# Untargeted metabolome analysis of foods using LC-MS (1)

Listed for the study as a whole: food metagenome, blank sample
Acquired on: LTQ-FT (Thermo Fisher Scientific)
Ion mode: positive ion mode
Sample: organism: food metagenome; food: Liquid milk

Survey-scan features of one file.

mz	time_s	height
461.302	6240	3.6e3
816.652	6240	2.9e3
979.856	6244	3.3e4
745.536	6244	1.4e4
998.879	6244	9.6e3
997.863	6244	9.3e3
937.874	6244	7.9e3
760.582	6244	7.2e3
688.442	6244	4.1e3
508.308	6244	3.9e3
612.507	6247	1.1e4
865.531	6247	8.3e3
1296.352	6247	7.7e3
937.861	6247	6.6e3
967.416	6247	6.6e3
759.602	6247	5.2e3
540.306	6247	5.0e3
598.381	6247	4.5e3
885.457	6247	3.9e3
955.880	6247	3.1e3
392.229	6247	2.9e3
1295.346	6249	5.5e3
846.061	6249	4.8e3
772.627	6249	4.3e3
1294.376	6249	3.3e3
716.554	6251	9.8e3
843.090	6251	8.9e3
750.200	6251	7.6e3
730.575	6251	6.8e3
498.293	6251	4.1e3
271.188	6253	4.6e3
893.545	6253	4.0e3
715.584	6253	3.3e3
864.268	6255	3.2e4
850.253	6255	2.4e4
615.789	6255	4.3e3
1000.291	6255	4.2e3
671.956	6255	3.0e3
672.528	6257	1.1e4
424.254	6257	8.5e3
761.466	6257	8.1e3
1308.397	6257	6.0e3
520.327	6257	5.2e3
410.274	6257	4.1e3
496.280	6257	2.7e3
528.428	6259	9.7e3
758.602	6259	8.9e3
673.221	6259	6.3e3
1088.327	6259	5.6e3
922.559	6259	5.1e3
514.419	6259	4.7e3
854.251	6259	4.2e3
472.298	6259	3.4e3
280.248	6261	1.0e4
686.431	6261	7.0e3
732.444	6261	6.3e3
953.576	6261	6.2e3
1296.376	6261	5.9e3
519.210	6261	5.9e3
542.313	6261	5.0e3
656.393	6261	4.9e3
554.313	6261	3.2e3
238.201	6261	3.1e3
1309.376	6263	9.1e3
483.072	6263	4.5e3
1089.344	6263	2.8e3
378.357	6263	2.7e3
628.501	6265	1.1e4
774.481	6265	8.4e3
410.237	6265	4.0e3
628.190	6265	2.6e3
693.585	6267	3.9e4
952.585	6267	8.4e3
393.205	6267	6.7e3
1295.383	6267	6.2e3
777.475	6267	6.1e3
1014.292	6267	5.8e3
998.303	6267	4.6e3
526.315	6267	4.5e3
1312.375	6267	4.1e3
512.281	6267	4.0e3
480.277	6267	4.0e3
518.087	6267	3.6e3
714.447	6267	3.4e3
532.385	6269	1.5e4
1163.350	6269	1.2e4
568.480	6269	9.0e3
805.489	6269	7.3e3
542.323	6269	6.3e3
562.069	6269	5.9e3
670.547	6269	5.5e3
546.401	6269	5.1e3
771.570	6269	4.9e3
1297.334	6269	4.8e3
538.315	6269	3.9e3
1120.598	6271	7.7e3
788.610	6271	7.2e3
747.087	6271	6.5e3
909.560	6271	6.2e3
404.284	6271	4.2e3
408.281	6271	3.5e3
466.412	6271	2.6e3
1087.337	6273	4.6e3
498.287	6273	3.7e3
839.164	6273	3.5e3
616.358	6273	3.5e3
584.475	6275	9.4e3
745.586	6275	4.6e3
688.436	6275	4.5e3
569.485	6275	4.2e3
528.433	6275	3.6e3
600.364	6275	3.3e3
626.525	6275	3.3e3
554.464	6277	1.0e4
614.736	6277	8.1e3
564.881	6277	6.8e3
999.293	6277	5.6e3
690.389	6277	3.1e3
472.292	6277	2.8e3
256.264	6279	4.0e4
568.550	6279	2.0e4
540.448	6279	1.0e4
1310.376	6279	9.4e3
714.577	6279	7.9e3
732.453	6279	7.3e3
1294.365	6279	5.1e3
376.272	6279	4.1e3
613.519	6279	3.5e3
565.877	6279	3.4e3
1146.328	6281	1.1e4
297.290	6281	9.6e3
1012.309	6281	9.0e3
365.105	6281	7.0e3
878.546	6281	5.9e3
715.572	6281	4.4e3
458.279	6281	4.0e3
408.278	6281	3.7e3
510.437	6283	8.3e3
717.445	6283	6.3e3
496.423	6283	4.5e3
708.466	6283	4.3e3
1147.327	6285	1.2e4
922.574	6285	6.0e3
360.151	6285	4.8e3
417.295	6285	3.9e3
508.310	6285	3.8e3
794.333	6288	1.9e4
496.418	6288	5.0e3
612.366	6288	4.7e3
410.274	6288	4.0e3
542.311	6288	3.8e3
422.237	6288	3.3e3
394.245	6288	2.9e3
392.227	6288	2.7e3
645.593	6290	9.8e3
1013.307	6290	9.0e3
466.413	6290	7.9e3
550.320	6290	3.4e3
653.574	6293	4.8e4
667.612	6293	3.9e4
937.864	6293	3.8e4
1124.099	6293	6.3e3
746.475	6293	5.6e3
998.291	6293	5.0e3
224.012	6308	4.5e4
284.910	6308	3.8e4
738.149	6308	3.6e4
750.200	6308	3.3e4
962.246	6308	3.3e4
517.716	6308	3.1e4
964.825	6308	3.0e4
1120.600	6308	2.3e4
614.738	6308	2.3e4
967.414	6308	2.2e4
561.194	6308	2.1e4
563.832	6308	1.9e4
677.019	6308	1.7e4
560.317	6308	1.6e4
520.337	6308	1.6e4
519.210	6308	1.4e4
286.907	6308	1.4e4
518.088	6308	9.4e3
613.696	6308	7.5e3
370.835	6311	5.2e4
182.985	6311	4.9e4
562.951	6311	2.7e4
962.236	6311	2.6e4
286.881	6311	2.5e4
747.080	6311	2.1e4
612.644	6311	1.7e4
1122.349	6311	1.7e4
518.833	6311	9.0e3
673.220	6315	1.5e4
396.034	6318	5.8e4
596.638	6318	2.1e4
324.207	6318	1.8e4
453.784	6322	3.2e4
471.795	6322	1.6e4
479.708	6326	1.6e4
262.857	6326	1.1e4
562.070	6326	7.5e3
362.782	6326	7.1e3
347.820	6326	5.7e3
280.867	6330	1.2e4
261.976	6330	4.4e3
696.561	6330	4.1e3
579.633	6334	5.6e3
325.210	6334	4.9e3
843.096	6360	3.1e3
